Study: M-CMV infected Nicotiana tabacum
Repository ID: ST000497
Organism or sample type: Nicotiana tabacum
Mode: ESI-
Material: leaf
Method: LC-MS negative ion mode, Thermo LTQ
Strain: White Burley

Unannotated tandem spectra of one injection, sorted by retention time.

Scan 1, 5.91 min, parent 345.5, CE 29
- Abundant, 30-100%: 313.2,331.3
- Less abundant, 5-30%: 314.2,332.4

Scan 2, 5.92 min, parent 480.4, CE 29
- Abundant, 30-100%: 409.4,424.3
- Less abundant, 5-30%: 408.3,410.4,423.5,425.3

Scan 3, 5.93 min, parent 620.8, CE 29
- Abundant, 30-100%: 338.4,339.4,364.4,588.6,590.7,591.7
- Less abundant, 5-30%: 263.2,321.3,340.4,365.5,380.4,392.3,572.6,589.7

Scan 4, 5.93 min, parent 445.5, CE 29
- Abundant, 30-100%: 313.2,415.4
- Less abundant, 5-30%: 191.0,295.2,314.2,331.2,332.2,416.4,427.4,428.5

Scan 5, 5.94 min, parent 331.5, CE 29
- Abundant, 30-100%: 313.4
- Less abundant, 5-30%: 314.4,331.3

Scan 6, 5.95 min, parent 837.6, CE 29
- Abundant, 30-100%: 559.4
- Less abundant, 5-30%: 560.4

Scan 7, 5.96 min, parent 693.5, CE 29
- Abundant, 30-100%: 277.3,279.2,413.2,415.3,431.3,433.3
- Less abundant, 5-30%: 278.4,280.3,414.5,416.2,432.4

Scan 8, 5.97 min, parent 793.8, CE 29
- Abundant, 30-100%: 537.3
- Less abundant, 5-30%: 538.3,701.7
- Low abundance, 0-5%: 225.1,539.4,702.7

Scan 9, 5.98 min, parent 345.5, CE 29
- Abundant, 30-100%: 313.2
- Less abundant, 5-30%: 314.2,331.3,332.2

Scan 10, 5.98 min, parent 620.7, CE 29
- Abundant, 30-100%: 338.3,339.4,364.4,588.6,590.7,591.7
- Less abundant, 5-30%: 263.2,321.3,365.4,367.5,380.4,392.4,572.7,589.8

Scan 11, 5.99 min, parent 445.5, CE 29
- Abundant, 30-100%: 313.2,415.4
- Less abundant, 5-30%: 191.0,295.3,314.3,331.3,416.4,427.3,428.5
- Low abundance, 0-5%: 332.4

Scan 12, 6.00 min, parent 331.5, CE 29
- Abundant, 30-100%: 313.3
- Less abundant, 5-30%: 314.2,331.2

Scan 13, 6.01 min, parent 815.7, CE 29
- Abundant, 30-100%: 537.4,559.3
- Less abundant, 5-30%: 538.5,560.4

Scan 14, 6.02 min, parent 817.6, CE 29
- Abundant, 30-100%: 537.3,559.4
- Less abundant, 5-30%: 538.4,539.4,560.5,561.4,815.5

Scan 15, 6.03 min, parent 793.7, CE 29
- Abundant, 30-100%: 537.3
- Less abundant, 5-30%: 538.3,701.7
- Low abundance, 0-5%: 224.9

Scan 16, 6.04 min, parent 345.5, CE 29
- Abundant, 30-100%: 313.3,331.3
- Less abundant, 5-30%: 314.3,332.3

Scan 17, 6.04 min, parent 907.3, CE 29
- Abundant, 30-100%: 277.1,379.1,397.1,629.0,647.3,657.3,675.2
- Less abundant, 5-30%: 287.1,301.0,305.1,415.2,656.5

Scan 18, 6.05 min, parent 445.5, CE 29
- Abundant, 30-100%: 313.2,415.4
- Less abundant, 5-30%: 190.9,295.2,314.3,331.3,332.3,416.4,427.4,428.5

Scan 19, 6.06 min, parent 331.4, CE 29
- Abundant, 30-100%: 313.4
- Less abundant, 5-30%: 314.3,331.4

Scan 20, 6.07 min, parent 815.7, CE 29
- Abundant, 30-100%: 537.3,559.3
- Less abundant, 5-30%: 538.4,560.5

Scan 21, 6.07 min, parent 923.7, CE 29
- Abundant, 30-100%: 541.2,893.5,894.5
- Less abundant, 5-30%: 468.3,482.6,483.3,484.3,555.3,597.3,613.2,614.3,615.4,891.6,892.8

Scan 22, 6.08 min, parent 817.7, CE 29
- Abundant, 30-100%: 537.4,538.4,559.3,560.3
- Less abundant, 5-30%: 539.4,561.3,815.6

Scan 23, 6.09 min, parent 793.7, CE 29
- Abundant, 30-100%: 537.4
- Less abundant, 5-30%: 225.0,538.4,701.8
- Low abundance, 0-5%: 700.8,702.7

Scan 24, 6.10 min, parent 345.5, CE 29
- Abundant, 30-100%: 313.3
- Less abundant, 5-30%: 314.3,331.3,332.4

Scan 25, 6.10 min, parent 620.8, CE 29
- Abundant, 30-100%: 338.4,339.5,364.4,588.7,590.8,591.7
- Less abundant, 5-30%: 263.2,321.4,340.4,365.4,380.4,392.5,572.8,590.0

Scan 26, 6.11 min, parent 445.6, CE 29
- Abundant, 30-100%: 313.3,415.4
- Less abundant, 5-30%: 191.0,314.3,331.2,416.3,427.4,428.5
- Low abundance, 0-5%: 295.2,332.3

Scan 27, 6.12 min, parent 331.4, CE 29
- Abundant, 30-100%: 313.4
- Less abundant, 5-30%: 314.3,331.3

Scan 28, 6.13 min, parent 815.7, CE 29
- Abundant, 30-100%: 537.4,559.3
- Less abundant, 5-30%: 538.4,560.2

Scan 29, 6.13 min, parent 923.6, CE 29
- Abundant, 30-100%: 541.3,893.6,894.6
- Less abundant, 5-30%: 468.3,483.4,484.3,597.4,613.4,614.3,615.3,891.7
- Low abundance, 0-5%: 469.4,555.3,891.0

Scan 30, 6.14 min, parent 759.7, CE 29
- Abundant, 30-100%: 627.7,628.7
